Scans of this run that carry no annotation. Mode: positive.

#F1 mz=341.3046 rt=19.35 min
Product m/z	Abundance
219.237	100
323.329	52
281.305	23
285.350	16
151.078	12
257.288	12
191.222	9
313.377	9
305.307	8
324.335	8

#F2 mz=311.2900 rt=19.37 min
Product m/z	Abundance
127.138	100
149.196	75
219.263	60
163.143	45
153.155	42
167.155	41
165.875	33
151.900	29
294.301	24
233.977	21

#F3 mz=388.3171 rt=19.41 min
Product m/z	Abundance
371.410	100
332.284	46
325.363	23
331.307	18
351.369	11
328.307	10
330.665	10
342.395	10
369.457	9
314.265	5

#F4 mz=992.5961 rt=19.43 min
Product m/z	Abundance
957.699	100
271.136	73
499.198	21
571.571	16
385.388	15
229.229	14
685.639	13
613.558	13
915.640	10
974.762	10

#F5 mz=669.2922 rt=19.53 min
Product m/z	Abundance
621.498	100
651.574	15
595.364	12
195.106	12
611.642	7
613.476	7
571.800	7
624.610	6
652.585	6
637.745	4

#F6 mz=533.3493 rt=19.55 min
Product m/z	Abundance
255.299	100
515.587	44
473.492	30
477.507	27
525.028	24
475.392	11
514.717	10
419.812	10
516.701	10
151.162	8

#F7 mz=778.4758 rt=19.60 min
Product m/z	Abundance
115.075	100
97.065	4
157.086	3
189.094	3
231.104	2
229.143	2

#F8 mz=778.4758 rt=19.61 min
Product m/z	Abundance
271.133	100
729.632	82
157.031	55
761.777	24
760.753	21
229.199	16
729.017	14
687.675	9
384.723	6
615.635	6

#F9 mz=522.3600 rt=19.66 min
Product m/z	Abundance
504.517	100
184.176	80
477.460	17
476.434	5
505.556	2

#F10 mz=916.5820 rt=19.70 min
Product m/z	Abundance
199.133	100
255.231	42
215.127	40
103.039	19
133.086	17
99.044	13
155.070	9
111.044	8
115.075	8
169.122	8

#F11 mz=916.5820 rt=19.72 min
Product m/z	Abundance
723.588	100
847.771	48
739.655	38
899.573	31
255.271	28
774.691	23
705.680	23
199.128	21
758.707	21
215.216	15

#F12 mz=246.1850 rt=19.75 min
Product m/z	Abundance
189.210	100
135.116	65
175.139	47
228.204	43
162.192	37
147.030	28
187.242	27
128.154	21
122.123	21
168.205	15

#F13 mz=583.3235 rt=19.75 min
Product m/z	Abundance
313.119	100
353.151	18
333.238	16
538.363	13
104.107	13
155.010	11
184.073	11
527.147	10
297.124	9
102.091	9

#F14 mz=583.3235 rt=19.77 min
Product m/z	Abundance
565.532	100
564.805	8
566.491	6
313.307	6
527.402	6
538.649	4
525.590	3
553.581	3
571.815	2
537.589	2

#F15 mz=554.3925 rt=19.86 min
Product m/z	Abundance
496.544	100
537.630	27
481.519	9
509.604	7
536.564	6
497.466	5
491.660	4
495.751	3
518.996	2

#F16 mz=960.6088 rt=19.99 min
Product m/z	Abundance
255.262	100
943.842	47
943.135	10
269.252	8
496.568	7
387.468	5
706.716	2
518.506	2

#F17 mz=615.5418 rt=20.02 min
Product m/z	Abundance
503.605	100
604.663	5
598.643	4
364.441	3
504.437	3
140.171	3

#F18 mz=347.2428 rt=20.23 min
Product m/z	Abundance
291.223	100
329.356	32
235.167	20
225.255	3
305.339	3
330.401	2
287.081	2
217.160	2
319.353	2
247.309	2

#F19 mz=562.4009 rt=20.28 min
Product m/z	Abundance
544.618	100
545.580	80
543.768	74
517.619	60
499.438	51
231.197	50
502.738	38
475.494	38
553.306	35
503.549	30

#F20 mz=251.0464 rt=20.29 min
Product m/z	Abundance
167.201	100
209.264	32
163.950	22
107.132	19
113.130	16
125.981	9
188.203	9
99.081	8
97.126	8
83.035	8

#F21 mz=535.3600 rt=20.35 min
Product m/z	Abundance
475.443	100
517.655	17
490.561	8
479.326	8
476.508	8
503.534	6
516.531	4
489.493	4
448.545	4
518.581	4

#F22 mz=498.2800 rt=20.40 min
Product m/z	Abundance
441.377	100
442.384	59
480.505	47
479.507	33
184.153	15
437.404	7
481.480	4
185.143	4

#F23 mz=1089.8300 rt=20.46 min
Product m/z	Abundance
615.758	100
614.793	53
1072.907	4
1071.966	4
616.892	4
1032.912	4
1004.753	3
1032.020	3
883.737	3
1054.859	3

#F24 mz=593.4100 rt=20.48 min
Product m/z	Abundance
535.553	100
584.986	32
575.780	29
534.559	20
576.600	19
533.591	11
480.543	7
575.110	6
506.514	6
561.655	5

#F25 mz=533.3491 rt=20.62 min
Product m/z	Abundance
477.435	100
255.292	46
392.432	45
515.545	40
421.407	37
516.614	15
472.329	14
501.549	13
487.553	12
475.551	11

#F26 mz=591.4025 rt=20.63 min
Product m/z	Abundance
533.512	100
574.542	82
573.545	76
582.908	38
479.501	36
579.996	35
478.538	33
394.454	21
393.413	21
531.565	19

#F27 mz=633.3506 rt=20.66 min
Product m/z	Abundance
216.123	100
633.351	67
419.231	63
123.117	24
136.052	22
383.254	13
570.351	8
597.374	8
100.076	6
218.130	5

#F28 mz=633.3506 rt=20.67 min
Product m/z	Abundance
597.511	100
419.343	48
216.133	19
383.330	7
567.498	6
570.467	3
501.507	3
298.246	3
598.394	3

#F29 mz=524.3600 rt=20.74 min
Product m/z	Abundance
506.531	100
505.535	45
184.136	19
463.384	10
185.145	7
504.506	4
507.563	3
186.161	3

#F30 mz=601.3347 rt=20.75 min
Product m/z	Abundance
584.599	100
583.558	95
590.072	45
341.414	35
488.550	33
461.552	24
582.866	17
487.590	14
527.614	12
543.598	11

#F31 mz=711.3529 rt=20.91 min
Product m/z	Abundance
653.299	100
597.236	28
255.231	22
711.346	21
369.182	14
168.138	5
202.107	4
313.118	3
281.250	3
133.086	2

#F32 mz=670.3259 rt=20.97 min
Product m/z	Abundance
653.497	100
652.713	25
636.701	14
611.554	11
638.680	8
593.635	8
625.693	7
614.473	7
621.603	5
612.668	5

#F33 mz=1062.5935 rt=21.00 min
Product m/z	Abundance
1045.849	100
977.800	26
1044.965	13
955.804	12
1044.286	12
593.481	10
844.937	9
777.705	9
269.316	9
1001.384	9

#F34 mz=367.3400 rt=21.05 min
Product m/z	Abundance
311.359	100
135.157	70
297.319	67
321.329	64
149.124	55
161.196	53
147.171	40
201.239	38
175.222	36
187.241	33

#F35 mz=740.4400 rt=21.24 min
Product m/z	Abundance
371.326	100
723.543	12
693.656	9
453.418	8
371.982	6
324.334	5
653.492	4
202.179	3
397.368	3
331.323	3

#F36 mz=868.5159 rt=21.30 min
Product m/z	Abundance
371.373	100
654.627	58
581.602	37
821.781	33
216.269	33
499.501	28
453.482	25
736.733	16
298.321	15
571.557	14

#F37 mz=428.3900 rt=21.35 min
Product m/z	Abundance
411.437	100
285.258	83
319.087	33
269.299	17
341.268	14
393.478	11
372.428	10
306.758	10
315.383	9
412.305	8

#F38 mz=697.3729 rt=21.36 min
Product m/z	Abundance
639.319	100
611.325	72
369.182	35
697.372	29
255.231	29
583.258	18
103.039	14
433.153	12
256.235	10
621.308	7

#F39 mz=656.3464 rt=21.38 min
Product m/z	Abundance
639.539	100
463.557	19
638.874	17
611.623	12
199.187	8
479.513	6
597.646	5
215.235	5
587.687	5
637.903	4

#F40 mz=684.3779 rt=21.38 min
Product m/z	Abundance
639.320	100
611.325	80
369.182	59
583.257	24
433.153	17
377.091	7
527.195	6
621.310	6
235.124	6
555.263	6

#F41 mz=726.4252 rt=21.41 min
Product m/z	Abundance
639.320	100
611.325	76
369.182	47
583.256	25
726.425	20
433.153	14
133.086	12
255.230	12
235.123	7
621.307	7

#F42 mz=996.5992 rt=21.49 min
Product m/z	Abundance
581.565	100
782.710	84
864.825	64
499.457	20
298.282	20
216.270	14
699.612	14
821.754	5
783.325	4
742.726	3

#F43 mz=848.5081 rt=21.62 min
Product m/z	Abundance
210.232	100
639.523	54
831.911	12
210.958	11
830.859	5
663.933	4
635.703	4

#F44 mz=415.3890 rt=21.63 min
Product m/z	Abundance
352.434	100
335.413	30
397.465	20
210.263	18
142.178	16
359.273	9
228.284	6
398.486	5
353.338	3
380.431	2

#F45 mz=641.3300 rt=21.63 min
Product m/z	Abundance
613.332	100
641.327	73
370.185	45
371.188	41
585.263	32
369.183	23
216.123	12
144.102	11
557.269	9
435.159	9

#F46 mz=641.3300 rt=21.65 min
Product m/z	Abundance
613.551	100
612.634	20
585.481	15
584.501	7
614.244	5
623.559	5
370.355	5
371.365	4
611.563	4
369.347	3

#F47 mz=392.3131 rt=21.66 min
Product m/z	Abundance
374.461	100
262.306	82
250.285	40
221.267	20
220.253	13
261.305	7
276.348	7
264.303	6
233.291	5
192.203	4

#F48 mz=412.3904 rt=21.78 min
Product m/z	Abundance
396.445	100
357.436	37
377.415	33
269.239	29
219.280	25
313.388	21
371.396	19
385.448	16
339.419	15
193.136	14

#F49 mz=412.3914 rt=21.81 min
Product m/z	Abundance
395.405	100
394.462	78
367.443	41
370.352	9
269.301	8
356.403	7
382.394	7
299.109	5
290.262	5
353.322	5

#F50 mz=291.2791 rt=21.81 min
Product m/z	Abundance
273.343	100
235.276	11
165.162	10
274.270	10
137.131	7
163.177	6
177.204	5
263.311	4

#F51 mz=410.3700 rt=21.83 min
Product m/z	Abundance
392.474	100
393.482	24
365.413	23
354.370	8
280.280	8
279.291	5
351.406	5
278.315	4
378.464	4
195.170	4

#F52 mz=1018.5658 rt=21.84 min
Product m/z	Abundance
777.701	100
833.749	88
1001.953	68
549.571	53
493.433	46
933.719	33
1001.206	26
960.807	26
875.755	20
958.896	17

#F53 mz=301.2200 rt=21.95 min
Product m/z	Abundance
217.209	100
283.322	63
217.819	13
189.235	11
149.153	10
135.019	10
179.232	9
137.161	8
264.176	8
140.151	6

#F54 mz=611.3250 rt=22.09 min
Product m/z	Abundance
611.326	100
369.182	55
555.263	15
433.153	11
177.164	11
243.151	11
181.026	9
356.070	8
331.130	6
355.070	5

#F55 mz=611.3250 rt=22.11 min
Product m/z	Abundance
369.301	100
555.415	78
433.308	43
356.177	32
355.173	23
387.313	12
331.194	9
593.561	9
370.148	4
526.570	4

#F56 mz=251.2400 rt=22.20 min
Product m/z	Abundance
233.269	100
167.216	23
154.189	13
123.141	11
109.101	8
233.873	7
163.163	6
125.104	5
177.212	5
97.102	3

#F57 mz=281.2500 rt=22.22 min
Product m/z	Abundance
207.259	100
169.200	100
137.138	92
265.053	52
109.103	51
111.122	41
127.144	34
95.105	31

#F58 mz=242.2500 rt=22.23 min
Product m/z	Abundance
102.104	100
200.207	93
141.968	50
153.021	48
206.177	36
214.194	35
200.924	35
185.175	31
165.164	21
210.264	20

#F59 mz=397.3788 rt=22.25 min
Product m/z	Abundance
379.449	100
365.430	37
352.430	31
337.363	30
341.268	24
271.193	11
355.420	9
323.314	8
275.305	7
353.387	6

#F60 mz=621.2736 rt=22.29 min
Product m/z	Abundance
621.273	100
565.211	94
509.148	14
433.117	11
377.055	6
369.182	2

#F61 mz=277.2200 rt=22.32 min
Product m/z	Abundance
203.232	100
165.179	14
135.116	11
193.236	10
149.121	9
151.167	8
204.030	7
175.205	6
177.198	5
221.277	4

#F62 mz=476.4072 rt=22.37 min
Product m/z	Abundance
459.494	100
458.560	86
420.466	49
433.385	24
431.526	15
440.678	12
415.437	10
416.407	10
403.449	10
413.502	8

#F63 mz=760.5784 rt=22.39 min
Product m/z	Abundance
184.073	100
133.086	36
177.112	10
117.091	6
97.101	2
131.070	2
125.000	2

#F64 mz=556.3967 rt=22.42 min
Product m/z	Abundance
104.107	100
184.073	37
556.396	15
125.000	4

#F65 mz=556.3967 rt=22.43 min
Product m/z	Abundance
539.632	100
538.629	77
497.534	51
498.573	25
496.508	21
513.585	17
500.500	17
537.714	15
499.498	13
371.433	13

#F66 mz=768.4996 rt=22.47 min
Product m/z	Abundance
453.465	100
721.732	91
481.535	67
571.512	55
399.456	50
371.363	25
693.744	16
599.621	11
324.296	9
750.846	8

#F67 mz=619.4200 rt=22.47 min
Product m/z	Abundance
309.278	100
581.379	41
133.086	22
216.122	14
227.200	12
171.138	11
583.384	10
166.159	8
122.054	8
367.259	7

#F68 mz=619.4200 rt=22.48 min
Product m/z	Abundance
611.094	100
581.568	88
309.386	51
583.591	17
601.736	4
227.275	4
310.322	3
470.028	3
602.638	2

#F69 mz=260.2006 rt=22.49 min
Product m/z	Abundance
204.226	100
175.169	54
161.069	41
201.193	32
224.744	25
133.077	21
105.134	20
183.211	19
202.151	18
182.220	11

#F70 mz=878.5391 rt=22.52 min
Product m/z	Abundance
861.750	100
860.777	41
818.435	25
846.716	14
611.406	12
820.809	12
817.440	10
842.861	10
843.645	8
724.608	7

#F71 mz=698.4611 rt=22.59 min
Product m/z	Abundance
649.643	100
664.687	91
666.553	47
611.515	32
648.741	20
621.594	7
680.769	5
639.565	5
681.746	5
663.698	4

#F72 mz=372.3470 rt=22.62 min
Product m/z	Abundance
283.988	100
354.423	15
356.343	6
337.397	5
330.294	3
353.684	2
312.390	2

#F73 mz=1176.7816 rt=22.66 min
Product m/z	Abundance
309.278	100
171.138	57
227.200	53
133.086	12
155.070	4
99.044	4
111.044	3

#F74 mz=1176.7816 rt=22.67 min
Product m/z	Abundance
1160.060	100
1159.257	14
851.815	5
353.411	4
1116.002	3

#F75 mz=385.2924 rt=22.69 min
Product m/z	Abundance
325.226	100
357.439	77
326.402	54
164.892	41
249.176	36
217.244	29
219.199	29
245.301	28
338.339	27
303.354	24

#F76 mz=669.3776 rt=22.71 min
Product m/z	Abundance
611.325	100
102.091	57
369.182	16
283.263	9
184.073	8
123.117	7
103.095	6
385.269	6
555.265	6
669.383	5

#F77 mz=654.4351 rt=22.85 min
Product m/z	Abundance
341.364	100
609.576	61
553.519	52
285.294	22
636.495	21
598.478	12
637.557	7
596.692	6
608.331	5
591.547	3

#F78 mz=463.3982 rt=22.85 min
Product m/z	Abundance
463.400	100
351.274	41
309.276	16
197.151	7
140.107	2
405.333	2
391.354	2
420.255	2
419.246	2
217.085	1

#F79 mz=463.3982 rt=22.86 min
Product m/z	Abundance
351.344	100
309.354	28
445.516	20
446.341	10
351.987	9
418.449	7
419.406	5
420.382	4
197.222	4
403.472	3

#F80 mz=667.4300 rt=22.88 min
Product m/z	Abundance
517.520	100
609.614	78
649.689	59
476.487	37
632.726	32
622.562	29
650.557	23
585.673	19
639.659	18
604.505	17

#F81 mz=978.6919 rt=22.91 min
Product m/z	Abundance
961.926	100
960.965	12
415.465	6
962.583	4
284.231	4
679.806	3
873.841	2
917.982	2

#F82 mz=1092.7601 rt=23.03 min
Product m/z	Abundance
1076.044	100
1075.104	11
353.391	8
441.438	7
767.668	4
310.039	4
485.541	4
1031.924	2
529.606	2
987.984	2

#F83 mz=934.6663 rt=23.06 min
Product m/z	Abundance
917.904	100
283.345	52
916.996	10
415.461	6
284.088	5
635.605	4
873.949	3
327.388	3
459.412	2
918.883	2

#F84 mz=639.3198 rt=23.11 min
Product m/z	Abundance
611.540	100
583.461	29
369.345	11
621.516	5
433.337	4
612.518	3

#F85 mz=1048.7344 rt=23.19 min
Product m/z	Abundance
1032.011	100
1031.367	10
441.410	8
353.383	7
723.668	4
335.398	3
485.441	3
988.109	3
529.536	2
397.424	2

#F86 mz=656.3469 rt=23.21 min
Product m/z	Abundance
580.684	100
579.691	28
611.605	25
598.682	17
639.516	16
638.420	10
610.750	7
597.753	6
600.529	6
624.592	5

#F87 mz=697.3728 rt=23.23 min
Product m/z	Abundance
639.581	100
679.701	23
599.778	15
680.749	11
670.504	10
640.583	10
637.649	6
688.590	5
678.687	5
638.661	5

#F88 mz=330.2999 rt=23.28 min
Product m/z	Abundance
330.303	100
282.279	58
312.289	50
300.289	37
294.279	34
265.252	9
264.269	6
256.262	4
266.284	4
97.102	4

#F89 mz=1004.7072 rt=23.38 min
Product m/z	Abundance
987.919	100
309.366	51
987.003	8
353.363	8
441.387	7
335.373	4
988.623	3
485.423	3
679.655	3
943.857	3

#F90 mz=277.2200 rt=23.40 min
Product m/z	Abundance
163.200	100
149.158	47
165.185	28
137.146	27
151.150	19
161.138	18
177.222	11
179.203	9
163.950	8
146.192	7

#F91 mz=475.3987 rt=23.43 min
Product m/z	Abundance
419.424	100
364.359	83
457.524	68
322.360	16
459.931	11
404.499	7
439.492	6
402.691	6
466.550	4
357.185	3

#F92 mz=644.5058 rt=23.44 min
Product m/z	Abundance
644.508	100
532.384	46
490.385	12
583.516	12
446.319	12
558.444	11
489.378	8
445.315	6
460.412	5
377.253	5

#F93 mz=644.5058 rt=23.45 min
Product m/z	Abundance
532.592	100
558.674	16
583.744	12
531.732	12
489.590	8
533.259	7
491.587	6
614.712	6
598.687	6
557.676	5

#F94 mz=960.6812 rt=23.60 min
Product m/z	Abundance
943.912	100
309.371	49
943.092	12
441.404	7
353.394	7
635.682	3
335.403	3
899.932	3
485.512	3
397.482	2

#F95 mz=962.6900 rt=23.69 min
Product m/z	Abundance
309.279	100
310.282	92
311.285	30
133.086	19
283.260	5
200.944	3
134.089	3
137.950	3
108.062	3
951.711	2

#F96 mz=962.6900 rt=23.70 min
Product m/z	Abundance
944.922	100
945.923	58
310.378	25
311.345	5
442.513	3
441.476	3
636.588	2

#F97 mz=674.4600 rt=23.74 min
Product m/z	Abundance
184.073	100
311.289	7
129.091	7
309.275	7
133.086	7
267.120	6
311.255	5
453.252	5
250.876	5
527.686	5

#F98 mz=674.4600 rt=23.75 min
Product m/z	Abundance
601.440	100
657.628	57
545.469	49
639.638	21
656.926	18
583.535	12
665.773	5
655.861	4
602.523	4
616.646	4

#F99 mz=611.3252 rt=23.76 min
Product m/z	Abundance
611.325	100
369.182	86
292.202	32
555.263	25
243.150	22
181.026	21
331.130	13
377.262	11
376.259	10
293.205	9

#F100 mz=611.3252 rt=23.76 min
Product m/z	Abundance
369.321	100
555.474	97
376.420	55
377.419	30
356.216	27
292.335	23
526.582	22
433.317	22
355.207	19
387.384	12

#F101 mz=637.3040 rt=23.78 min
Product m/z	Abundance
581.241	100
525.179	38
393.086	15
637.304	14
337.023	6
469.117	4

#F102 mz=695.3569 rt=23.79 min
Product m/z	Abundance
678.753	100
677.744	93
676.853	70
597.620	49
594.744	45
635.603	44
631.673	42
639.427	35
637.801	34
580.688	33

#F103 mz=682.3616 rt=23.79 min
Product m/z	Abundance
581.241	100
637.304	54
525.179	15
393.086	3

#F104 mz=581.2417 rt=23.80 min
Product m/z	Abundance
581.243	100
525.181	85
393.087	50
337.024	31
469.118	21
526.185	16
239.047	7
147.117	6
394.090	5
295.110	3

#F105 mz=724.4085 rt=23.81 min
Product m/z	Abundance
706.729	100
675.729	88
707.708	63
690.753	61
637.566	58
692.742	43
665.674	37
625.798	33
638.545	32
706.040	27

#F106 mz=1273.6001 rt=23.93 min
Product m/z	Abundance
637.467	100
581.408	44
525.332	11
1256.237	4
638.365	3
1257.238	2

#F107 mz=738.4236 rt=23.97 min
Product m/z	Abundance
639.192	100
637.545	38
704.643	26
720.983	22
721.770	19
688.743	13
689.765	11
640.136	10
493.730	7
710.968	6

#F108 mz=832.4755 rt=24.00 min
Product m/z	Abundance
355.247	100
195.155	75
196.238	71
815.034	57
429.301	42
815.944	37
647.959	35
665.833	24
281.110	19
772.903	18

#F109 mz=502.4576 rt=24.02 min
Product m/z	Abundance
390.470	100
140.167	5
251.284	3

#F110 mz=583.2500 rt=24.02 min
Product m/z	Abundance
526.183	100
583.249	45
394.089	38
393.086	31
527.185	29
337.023	27
470.120	19
338.027	18
525.179	15
395.092	8

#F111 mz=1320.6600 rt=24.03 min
Product m/z	Abundance
1002.810	100
1308.959	62
1266.563	52
1131.304	33
1264.901	28
660.835	27
809.802	24
1171.562	23
569.731	23
1072.378	23

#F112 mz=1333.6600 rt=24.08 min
Product m/z	Abundance
1293.941	100
1015.256	86
1276.969	43
1040.789	41
1079.219	37
1232.224	36
1255.135	34
771.345	26
1149.993	23
980.239	19

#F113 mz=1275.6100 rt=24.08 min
Product m/z	Abundance
638.480	100
639.505	77
637.494	59
582.449	44
581.503	27
583.395	18
525.445	11
526.418	10
527.386	9
469.304	3

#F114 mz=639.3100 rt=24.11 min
Product m/z	Abundance
583.248	100
527.186	30
582.245	21
639.310	16
526.183	14
394.089	8
395.091	7
393.086	4
337.023	3
471.123	2

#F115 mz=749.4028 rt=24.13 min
Product m/z	Abundance
731.819	100
636.833	85
564.719	67
732.822	51
651.765	46
637.575	37
719.690	34
603.880	31
435.497	30
740.653	27

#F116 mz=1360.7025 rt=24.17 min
Product m/z	Abundance
1042.310	100
1358.435	67
1350.705	52
1236.885	51
1043.193	42
1169.071	37
1197.109	34
1092.730	26
1063.296	23
1011.381	23

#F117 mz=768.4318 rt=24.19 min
Product m/z	Abundance
751.680	100
750.757	89
724.766	36
733.723	34
637.676	31
660.780	26
659.627	25
606.591	25
595.616	24
708.302	20

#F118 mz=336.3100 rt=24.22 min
Product m/z	Abundance
336.312	100
224.187	16
112.062	9
163.015	6
151.015	3
175.015	3
227.046	3
159.080	2
141.070	2
239.047	1

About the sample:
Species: Homo sapiens
Mass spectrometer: LTQ Orbitrap Velos
Run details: material: primary human airway epithelial cells; method: lipidomics LC-MS/MS positive mode, HSS T3 column, LTQ Orbitrap Velos; time: 48 h; treatment: mock infection
Data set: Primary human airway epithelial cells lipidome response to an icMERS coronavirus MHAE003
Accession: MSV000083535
